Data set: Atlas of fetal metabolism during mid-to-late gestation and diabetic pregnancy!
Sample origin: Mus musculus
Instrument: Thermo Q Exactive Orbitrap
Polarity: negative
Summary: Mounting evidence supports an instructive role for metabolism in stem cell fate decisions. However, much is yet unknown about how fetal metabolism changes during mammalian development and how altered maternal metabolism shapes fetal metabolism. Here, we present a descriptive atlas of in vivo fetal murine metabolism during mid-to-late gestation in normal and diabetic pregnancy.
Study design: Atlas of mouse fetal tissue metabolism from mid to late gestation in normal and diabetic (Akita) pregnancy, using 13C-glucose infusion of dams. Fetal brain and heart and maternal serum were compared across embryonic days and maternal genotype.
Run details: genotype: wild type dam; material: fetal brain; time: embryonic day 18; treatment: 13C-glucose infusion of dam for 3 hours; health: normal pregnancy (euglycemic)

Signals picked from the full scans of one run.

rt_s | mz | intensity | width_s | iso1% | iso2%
764 | 254.2475 | 1.2e4 | 54 | - | -
764 | 129.9985 | 1.0e4 | 319 | - | -
764 | 180.0650 | 9.8e3 | 331 | - | -
767 | 198.9528 | 3.5e4 | 250 | - | -
767 | 379.9878 | 2.1e4 | 33 | - | -
767 | 313.1839 | 1.9e4 | 17 | - | -
767 | 115.9189 | 1.8e4 | 34 | - | -
767 | 285.0364 | 1.4e4 | 13 | - | -
767 | 287.0374 | 1.2e4 | 17 | - | -
767 | 196.8930 | 1.2e4 | 17 | - | -
767 | 83.9925 | 1.1e4 | 312 | - | -
767 | 200.0016 | 9.0e3 | 312 | - | -
771 | 195.9041 | 1.3e5 | 54 | - | -
771 | 272.8818 | 1.1e5 | 30 | - | -
771 | 494.1712 | 5.6e4 | 17 | - | -
771 | 516.1546 | 4.6e4 | 13 | - | -
771 | 192.9098 | 4.2e4 | 44 | - | -
771 | 196.9016 | 3.6e4 | 30 | - | -
771 | 182.9792 | 2.1e4 | 54 | - | -
771 | 273.8817 | 2.0e4 | 41 | - | -
771 | 184.9510 | 2.0e4 | 55 | - | -
771 | 290.8925 | 1.9e4 | 54 | - | -
771 | 134.0159 | 9.0e3 | 34 | - | -
774 | 170.9952 | 1.1e5 | 308 | - | -
774 | 319.0617 | 5.1e4 | 17 | - | -
774 | 114.9324 | 4.9e4 | 68 | - | -
774 | 112.9356 | 3.3e4 | 23 | - | -
774 | 195.0495 | 1.6e4 | 58 | - | -
774 | 276.9308 | 1.3e4 | 118 | - | -
774 | 226.1070 | 1.3e4 | 205 | - | -
774 | 173.0427 | 1.1e4 | 20 | - | -
774 | 116.9408 | 9.5e3 | 34 | - | -
777 | 341.1899 | 3.4e4 | 20 | - | -
777 | 175.0231 | 3.0e4 | 72 | - | -
777 | 173.1270 | 2.3e4 | 31 | - | -
777 | 173.0802 | 1.7e4 | 217 | - | -
777 | 260.1279 | 9.5e3 | 309 | - | -
777 | 163.0597 | 9.0e3 | 312 | - | -
781 | 369.1958 | 1.5e5 | 20 | 17 | -
781 | 347.2141 | 1.0e5 | 17 | 19 | -
781 | 293.0618 | 9.2e4 | 31 | - | -
781 | 271.0800 | 7.8e4 | 27 | - | -
781 | 384.1903 | 7.8e4 | 27 | 16 | -
781 | 178.0581 | 6.0e4 | 31 | - | -
781 | 229.0604 | 5.7e4 | 31 | - | -
781 | 174.1003 | 4.9e4 | 27 | - | -
781 | 118.0492 | 4.5e4 | 82 | - | -
781 | 391.1778 | 4.3e4 | 20 | - | -
781 | 156.0761 | 2.9e4 | 24 | - | -
781 | 211.0586 | 2.7e4 | 31 | - | -
781 | 521.3244 | 2.4e4 | 17 | - | -
781 | 445.1905 | 2.3e4 | 17 | - | -
781 | 182.9958 | 2.3e4 | 105 | - | -
781 | 295.0408 | 1.4e4 | 31 | - | -
781 | 222.0830 | 1.2e4 | 24 | - | -
781 | 96.9831 | 1.1e4 | 322 | - | -
781 | 336.8966 | 1.1e4 | 103 | - | -
781 | 94.9687 | 9.6e3 | 202 | - | -
781 | 373.0638 | 9.2e3 | 20 | - | -
784 | 235.0774 | 1.1e5 | 31 | 9 | -
784 | 213.0827 | 7.4e4 | 27 | - | -
784 | 279.0672 | 7.1e4 | 31 | - | -
784 | 154.9456 | 6.7e4 | 136 | - | -
784 | 301.0491 | 6.6e4 | 34 | - | -
784 | 257.0854 | 5.4e4 | 27 | - | -
784 | 253.0753 | 5.3e4 | 31 | - | -
784 | 315.0433 | 4.1e4 | 31 | - | -
784 | 362.1459 | 3.9e4 | 31 | - | -
784 | 295.0320 | 3.4e4 | 31 | - | -
784 | 174.9531 | 3.3e4 | 132 | - | -
784 | 319.0470 | 2.8e4 | 31 | - | -
784 | 154.0603 | 2.4e4 | 44 | - | -
784 | 251.0927 | 2.4e4 | 24 | - | -
784 | 343.0615 | 2.2e4 | 37 | - | -
784 | 369.1836 | 2.0e4 | 20 | - | -
784 | 391.1652 | 1.9e4 | 17 | - | -
784 | 293.0495 | 1.9e4 | 20 | - | -
784 | 467.1722 | 1.8e4 | 20 | - | -
784 | 335.0243 | 1.7e4 | 31 | - | -
784 | 337.0256 | 1.6e4 | 31 | - | -
784 | 315.0313 | 1.5e4 | 27 | - | -
784 | 176.1129 | 1.4e4 | 24 | - | -
784 | 475.1601 | 1.4e4 | 20 | - | -
784 | 489.1552 | 1.3e4 | 20 | - | -
784 | 317.0223 | 1.3e4 | 20 | - | -
784 | 145.0601 | 1.2e4 | 97 | - | -
784 | 138.9858 | 1.2e4 | 121 | - | -
784 | 251.0514 | 1.2e4 | 24 | - | -
784 | 485.0233 | 9.5e3 | 17 | - | -
787 | 173.9558 | 5.7e4 | 132 | 14 | -
787 | 183.0279 | 3.7e4 | 27 | - | -
787 | 173.1636 | 1.3e4 | 20 | - | -
787 | 341.0412 | 1.3e4 | 24 | - | -
787 | 173.0437 | 1.2e4 | 146 | - | -
787 | 407.0465 | 1.2e4 | 24 | - | -
787 | 329.0697 | 1.1e4 | 20 | - | -
787 | 201.0752 | 1.0e4 | 308 | - | -
787 | 255.0730 | 9.0e3 | 17 | - | -
791 | 164.0336 | 9.3e3 | 299 | - | -
791 | 385.0308 | 9.3e3 | 21 | - | -
794 | 232.9232 | 5.2e4 | 90 | - | -
794 | 178.4216 | 1.1e4 | 17 | - | -
798 | 182.9283 | 2.4e4 | 27 | - | -
798 | 153.0651 | 2.1e4 | 31 | - | -
798 | 317.8722 | 1.9e4 | 28 | - | -
801 | 182.9902 | 5.3e4 | 301 | - | -
801 | 298.9119 | 1.8e4 | 219 | - | -
805 | 182.9460 | 2.1e4 | 61 | - | -
805 | 184.8921 | 1.1e4 | 38 | - | -
805 | 320.8937 | 9.4e3 | 87 | - | -
808 | 174.9453 | 3.1e4 | 184 | - | -
808 | 216.9268 | 1.6e4 | 79 | - | -
808 | 328.0567 | 1.2e4 | 177 | - | -
808 | 493.0669 | 9.0e3 | 14 | - | -
812 | 449.1025 | 1.5e5 | 21 | 30 | 21
812 | 118.9498 | 4.9e4 | 288 | - | -
812 | 224.0474 | 3.3e4 | 21 | - | -
812 | 471.0847 | 2.6e4 | 17 | - | -
812 | 258.9196 | 1.8e4 | 195 | - | -
812 | 282.9048 | 1.2e4 | 192 | - | -
812 | 152.9694 | 1.1e4 | 257 | - | -
815 | 182.9549 | 6.7e4 | 131 | - | -
815 | 209.1002 | 4.4e4 | 24 | - | -
815 | 176.9404 | 4.0e4 | 295 | - | -
815 | 182.9919 | 3.8e4 | 45 | - | -
815 | 136.9478 | 3.3e4 | 253 | - | -
815 | 136.9603 | 3.0e4 | 226 | - | -
815 | 220.9347 | 2.0e4 | 160 | - | -
815 | 178.9016 | 1.6e4 | 325 | - | -
815 | 196.9270 | 1.6e4 | 212 | - | -
815 | 180.9506 | 1.4e4 | 243 | - | -
815 | 249.0931 | 1.1e4 | 17 | - | -
819 | 158.9423 | 5.9e4 | 309 | - | -
819 | 286.0118 | 2.1e4 | 257 | - | -
819 | 152.9252 | 1.9e4 | 274 | - | -
819 | 263.4739 | 9.1e3 | 17 | - | -
822 | 308.0559 | 3.7e4 | 215 | - | -
822 | 184.9364 | 1.9e4 | 171 | - | -
822 | 242.9124 | 1.2e4 | 230 | - | -
822 | 236.9200 | 1.0e4 | 185 | - | -
822 | 180.9876 | 9.2e3 | 35 | - | -
825 | 174.9163 | 1.2e4 | 247 | - | -
833 | 118.9405 | 9.4e4 | 28 | - | -
833 | 471.9592 | 2.2e4 | 24 | - | -
833 | 138.9305 | 1.8e4 | 32 | - | -
833 | 340.8448 | 1.5e4 | 17 | - | -
833 | 380.8302 | 1.5e4 | 49 | - | -
833 | 276.8461 | 1.3e4 | 24 | - | -
833 | 316.8294 | 1.1e4 | 21 | - | -
833 | 294.8477 | 9.5e3 | 17 | - | -
833 | 320.8510 | 9.0e3 | 24 | - | -
836 | 260.8723 | 1.7e5 | 24 | - | -
836 | 282.8542 | 6.1e4 | 28 | - | -
836 | 78.9574 | 4.6e4 | 260 | - | -
836 | 300.8521 | 2.6e4 | 28 | - | -
836 | 358.8486 | 2.3e4 | 28 | - | -
836 | 322.8464 | 1.9e4 | 28 | - | -
836 | 378.8413 | 1.6e4 | 28 | - | -
836 | 280.8590 | 1.5e4 | 28 | - | -
836 | 240.8945 | 1.3e4 | 28 | - | -
836 | 493.9411 | 1.1e4 | 17 | - | -
836 | 388.8177 | 1.1e4 | 21 | - | -
836 | 402.8122 | 9.2e3 | 13 | - | -
839 | 182.9548 | 6.3e4 | 116 | - | -
839 | 278.8702 | 1.5e4 | 24 | - | -
839 | 208.9332 | 1.2e4 | 164 | - | -
839 | 298.8277 | 1.1e4 | 21 | - | -
839 | 146.9191 | 1.1e4 | 24 | - | -
839 | 182.9455 | 1.1e4 | 28 | - | -
843 | 192.9179 | 2.2e4 | 268 | - | -
843 | 184.8927 | 9.1e3 | 21 | - | -
846 | 240.8883 | 9.1e3 | 171 | - | -
850 | 183.0291 | 3.4e4 | 21 | - | -
850 | 194.9385 | 1.7e4 | 271 | - | -
853 | 124.0056 | 6.9e4 | 35 | - | -
853 | 258.8903 | 1.6e4 | 178 | - | -
857 | 158.9236 | 1.5e5 | 29 | - | -
857 | 340.8380 | 1.3e5 | 29 | - | -
857 | 362.8202 | 4.3e4 | 29 | - | -
857 | 178.9136 | 3.9e4 | 29 | - | -
857 | 358.8361 | 3.4e4 | 46 | - | -
857 | 380.8179 | 2.4e4 | 29 | - | -
857 | 384.8018 | 1.8e4 | 25 | - | -
857 | 438.8145 | 1.8e4 | 25 | - | -
857 | 240.8693 | 1.4e4 | 163 | - | -
857 | 320.8607 | 1.4e4 | 28 | - | -
857 | 551.9253 | 1.2e4 | 25 | - | -
857 | 273.8897 | 1.2e4 | 118 | - | -
857 | 360.8247 | 1.2e4 | 42 | - | -
857 | 238.8687 | 1.1e4 | 132 | - | -
857 | 402.7995 | 1.0e4 | 25 | - | -
857 | 529.9425 | 9.0e3 | 18 | - | -
860 | 79.9553 | 1.3e4 | 315 | - | -
860 | 186.9027 | 1.1e4 | 25 | - | -
860 | 229.8879 | 1.1e4 | 21 | - | -
860 | 99.0070 | 9.8e3 | 74 | - | -
860 | 234.8707 | 9.7e3 | 115 | - | -
864 | 139.0053 | 2.0e4 | 325 | - | -
864 | 290.0155 | 1.9e4 | 278 | - | -
864 | 184.9515 | 1.7e4 | 107 | - | -
864 | 237.8698 | 1.3e4 | 126 | - | -
871 | 250.0353 | 7.7e4 | 312 | - | -
878 | 182.9295 | 3.3e4 | 14 | - | -
878 | 307.9937 | 1.2e4 | 219 | - | -
878 | 166.0600 | 9.3e3 | 126 | - | -
882 | 182.9367 | 4.9e4 | 42 | - | -
889 | 182.9341 | 5.0e4 | 53 | - | -
889 | 182.9929 | 2.6e4 | 32 | - | -
889 | 184.9326 | 1.6e4 | 46 | - | -
892 | 398.8222 | 7.7e4 | 24 | - | -
892 | 209.8916 | 2.7e4 | 28 | - | -
892 | 182.9954 | 1.9e4 | 25 | - | -
892 | 215.0457 | 1.5e4 | 282 | - | -
892 | 420.8042 | 1.5e4 | 28 | - | -
892 | 438.8016 | 1.2e4 | 24 | - | -
892 | 420.7916 | 1.1e4 | 21 | - | -
892 | 330.0075 | 1.0e4 | 271 | - | -
892 | 377.1401 | 1.0e4 | 230 | - | -
892 | 190.9172 | 1.0e4 | 261 | - | -
892 | 334.0412 | 9.6e3 | 240 | - | -
896 | 198.9073 | 1.4e4 | 31 | - | -
896 | 165.9416 | 1.1e4 | 285 | - | -
896 | 99.0063 | 9.7e3 | 31 | - | -
899 | 184.9513 | 1.8e4 | 133 | - | -
899 | 184.8925 | 1.2e4 | 166 | - | -
903 | 158.9743 | 2.7e4 | 299 | - | -
903 | 416.8318 | 1.2e4 | 202 | - | -
906 | 216.8522 | 1.8e4 | 21 | - | -
910 | 105.9342 | 2.9e4 | 297 | - | -
910 | 123.9447 | 2.7e4 | 38 | - | -
910 | 235.9521 | 2.4e4 | 178 | - | -
910 | 182.9782 | 2.1e4 | 21 | - | -
913 | 182.8968 | 3.7e4 | 38 | - | -
913 | 269.2473 | 1.1e4 | 312 | - | -
913 | 266.0093 | 9.5e3 | 254 | - | -
917 | 206.0452 | 9.0e4 | 319 | - | -
917 | 182.9549 | 6.4e4 | 115 | - | -
920 | 268.0698 | 3.6e4 | 264 | - | -
923 | 74.9922 | 6.8e4 | 198 | - | -
923 | 172.9749 | 2.0e4 | 268 | - | -
923 | 478.7876 | 1.0e4 | 18 | - | -
927 | 140.9638 | 1.3e5 | 299 | 14 | 14
927 | 305.9928 | 1.4e4 | 271 | - | -
927 | 316.8803 | 9.2e3 | 181 | - | -
930 | 430.8703 | 9.4e3 | 195 | - | -
930 | 150.9364 | 9.0e3 | 230 | - | -
934 | 182.9344 | 4.8e4 | 39 | - | -
934 | 156.9379 | 1.3e4 | 274 | - | -
938 | 156.9413 | 1.3e5 | 302 | - | -
938 | 76.9897 | 1.3e4 | 428 | - | -
938 | 350.8926 | 9.4e3 | 157 | - | -
941 | 188.9529 | 1.7e4 | 271 | - | -
941 | 238.9471 | 1.7e4 | 278 | - | -
941 | 172.9156 | 1.2e4 | 278 | - | -
945 | 132.9826 | 2.5e4 | 258 | - | -
945 | 336.8662 | 2.2e4 | 212 | - | -
945 | 248.0786 | 1.1e4 | 205 | - | -
948 | 75.9930 | 1.1e4 | 309 | - | -
952 | 185.0262 | 1.2e4 | 113 | - | -
952 | 256.9145 | 9.3e3 | 202 | - | -
955 | 148.9601 | 2.5e4 | 261 | - | -
955 | 125.0590 | 9.6e3 | 305 | - | -
955 | 115.0496 | 9.0e3 | 305 | - | -
959 | 212.9488 | 1.8e4 | 206 | - | -
962 | 332.8945 | 2.7e4 | 202 | - | -
962 | 297.1514 | 1.3e4 | 326 | - | -
965 | 329.9228 | 2.2e4 | 184 | - | -
965 | 392.8613 | 1.8e4 | 192 | - | -
965 | 232.9356 | 1.1e4 | 195 | - | -
965 | 447.9936 | 1.1e4 | 156 | - | -
965 | 284.0472 | 9.0e3 | 254 | - | -
969 | 406.9002 | 6.0e4 | 230 | 22 | -
969 | 394.8572 | 9.1e3 | 149 | - | -
973 | 234.9247 | 1.4e4 | 257 | - | -
973 | 330.9202 | 1.3e4 | 163 | - | -
973 | 388.8517 | 1.2e4 | 163 | - | -
976 | 173.9683 | 1.0e4 | 184 | - | -
979 | 252.9423 | 2.1e4 | 205 | - | -
979 | 184.9510 | 1.6e4 | 56 | - | -
979 | 214.9322 | 1.6e4 | 275 | - | -
979 | 312.9087 | 1.3e4 | 139 | - | -
983 | 192.9098 | 9.4e3 | 45 | - | -
986 | 184.9360 | 1.4e4 | 48 | - | -
986 | 370.8909 | 9.1e3 | 149 | - | -
986 | 99.0068 | 9.0e3 | 17 | - | -
990 | 251.9458 | 2.2e4 | 195 | - | -
990 | 372.8744 | 1.7e4 | 178 | - | -
990 | 414.8427 | 1.5e4 | 198 | - | -
990 | 292.9149 | 1.4e4 | 118 | - | -
990 | 315.8836 | 1.2e4 | 209 | - | -
990 | 256.8891 | 1.1e4 | 257 | - | -
993 | 182.9803 | 2.0e4 | 24 | - | -
997 | 232.9481 | 1.5e4 | 149 | - | -
997 | 276.9248 | 1.4e4 | 170 | - | -
997 | 272.9153 | 1.2e4 | 160 | - | -
1000 | 156.9471 | 1.3e4 | 261 | - | -
1004 | 172.9686 | 1.9e5 | 223 | - | -
1004 | 328.9233 | 1.3e5 | 213 | - | -
1004 | 184.9364 | 1.6e4 | 48 | - | -
1004 | 255.9173 | 1.4e4 | 216 | - | -
1007 | 250.9463 | 2.0e5 | 213 | - | -
1007 | 314.8844 | 6.3e4 | 209 | - | -
1007 | 288.0689 | 1.5e4 | 174 | - | -
1007 | 198.9479 | 1.4e4 | 181 | - | -
1010 | 154.9580 | 4.8e4 | 212 | - | -
1010 | 182.9370 | 4.2e4 | 31 | - | -
1010 | 182.8963 | 3.0e4 | 21 | - | -
1010 | 280.9041 | 2.3e4 | 271 | - | -
1010 | 270.8916 | 1.0e4 | 195 | - | -
1014 | 216.9143 | 1.1e4 | 275 | - | -
1017 | 152.9818 | 2.5e4 | 173 | - | -
1017 | 328.8858 | 9.8e3 | 149 | - | -
1021 | 154.9705 | 2.7e4 | 163 | - | -
1024 | 354.8768 | 4.3e4 | 205 | - | -
1024 | 254.9296 | 1.5e4 | 142 | - | -
1027 | 299.8619 | 1.2e4 | 24 | - | -
1031 | 182.9556 | 5.7e4 | 76 | - | -
1031 | 156.9066 | 2.4e4 | 45 | - | -
1035 | 254.9177 | 1.3e5 | 219 | - | -
1035 | 182.9790 | 1.9e4 | 35 | - | -
1035 | 224.9463 | 1.1e4 | 282 | - | -
1035 | 356.8653 | 9.0e3 | 237 | - | -
1038 | 234.9311 | 1.5e4 | 275 | - | -
1038 | 143.0108 | 9.8e3 | 305 | - | -
1042 | 192.9742 | 1.8e4 | 166 | - | -
1042 | 182.9406 | 1.7e4 | 45 | - | -
1042 | 194.9629 | 1.4e4 | 117 | - | -
1042 | 316.0431 | 1.3e4 | 282 | - | -
1042 | 185.0259 | 1.1e4 | 48 | - | -
1042 | 320.8892 | 9.0e3 | 149 | - | -
1045 | 194.9507 | 1.0e5 | 191 | - | -
1048 | 183.0301 | 1.9e4 | 48 | - | -
1052 | 294.9100 | 4.1e4 | 163 | - | -
1055 | 276.8999 | 2.1e4 | 142 | - | -
1055 | 258.9466 | 1.7e4 | 72 | - | -
1055 | 300.9029 | 1.5e4 | 117 | - | -
1055 | 118.0073 | 1.3e4 | 233 | - | -
1055 | 299.8862 | 1.1e4 | 27 | - | -
1055 | 209.0891 | 9.6e3 | 264 | - | -
1055 | 120.9947 | 9.1e3 | 128 | - | -
1059 | 180.9565 | 1.2e5 | 285 | 13 | -
1059 | 376.8585 | 2.9e4 | 153 | - | -
1059 | 342.8710 | 1.6e4 | 49 | - | -
1059 | 296.8808 | 1.4e4 | 148 | - | -
1059 | 442.8288 | 1.0e4 | 35 | - | -
1059 | 240.8883 | 9.6e3 | 97 | - | -
1059 | 184.9364 | 9.1e3 | 21 | - | -
1062 | 189.9570 | 1.9e4 | 282 | - | -
1062 | 396.8445 | 9.9e3 | 17 | - | -
1065 | 290.0278 | 4.5e4 | 285 | - | -
1065 | 460.8405 | 1.5e4 | 62 | - | -
1065 | 346.8751 | 1.3e4 | 114 | - | -
1065 | 332.8716 | 1.2e4 | 28 | - | -
1069 | 246.9285 | 1.2e5 | 62 | 12 | 20
1069 | 222.9135 | 1.0e5 | 281 | - | -
1069 | 204.9116 | 9.6e4 | 79 | - | -
1069 | 244.9044 | 8.3e4 | 45 | - | -
1069 | 312.0096 | 6.7e4 | 59 | - | -
1069 | 234.9434 | 5.0e4 | 72 | - | -
1069 | 224.9142 | 4.9e4 | 76 | - | -
1069 | 272.0174 | 2.8e4 | 295 | - | -
1069 | 306.8957 | 2.8e4 | 52 | - | -
1069 | 316.8916 | 2.2e4 | 62 | - | -
1069 | 426.8527 | 2.0e4 | 41 | - | -
1069 | 247.9106 | 1.7e4 | 38 | - | -
1069 | 200.9400 | 1.5e4 | 302 | - | -
1069 | 355.9992 | 1.4e4 | 45 | - | -
1069 | 229.9494 | 1.2e4 | 62 | - | -
1069 | 234.9558 | 1.1e4 | 52 | - | -
1069 | 231.9137 | 9.3e3 | 66 | - | -
1072 | 300.9150 | 3.9e4 | 45 | - | -
1072 | 288.8853 | 2.5e4 | 51 | - | -
1072 | 182.9448 | 2.1e4 | 17 | - | -
1072 | 206.9358 | 2.0e4 | 121 | - | -
1072 | 288.8938 | 1.7e4 | 223 | - | -
1072 | 260.9224 | 1.6e4 | 55 | - | -
1072 | 298.9388 | 1.4e4 | 38 | - | -
1072 | 304.9187 | 9.2e3 | 170 | - | -
1076 | 200.9557 | 1.3e5 | 82 | - | -
1076 | 312.9001 | 7.5e4 | 41 | 34 | -
1076 | 328.8773 | 6.7e4 | 44 | - | -
1076 | 377.9809 | 5.1e4 | 44 | - | -
1076 | 262.9066 | 4.1e4 | 55 | - | -
1076 | 264.9070 | 4.1e4 | 48 | - | -
1076 | 448.8342 | 2.5e4 | 27 | - | -
1076 | 368.8668 | 2.1e4 | 27 | - | -
1076 | 286.9210 | 2.0e4 | 38 | - | -
1076 | 382.8631 | 1.5e4 | 34 | - | -
1076 | 330.9114 | 1.2e4 | 100 | - | -
1076 | 454.8370 | 1.1e4 | 34 | - | -
1079 | 266.9278 | 1.2e5 | 38 | - | -
1079 | 394.8482 | 5.3e4 | 27 | - | -
1079 | 352.8922 | 5.1e4 | 34 | - | -
1079 | 306.9201 | 4.8e4 | 38 | - | -
1079 | 434.8403 | 4.5e4 | 24 | - | -
1079 | 418.8639 | 3.8e4 | 27 | - | -
1079 | 370.8705 | 3.3e4 | 24 | - | -
1079 | 378.8713 | 3.3e4 | 27 | - | -
1079 | 239.9280 | 2.9e4 | 27 | - | -
1079 | 330.8789 | 2.5e4 | 27 | - | -
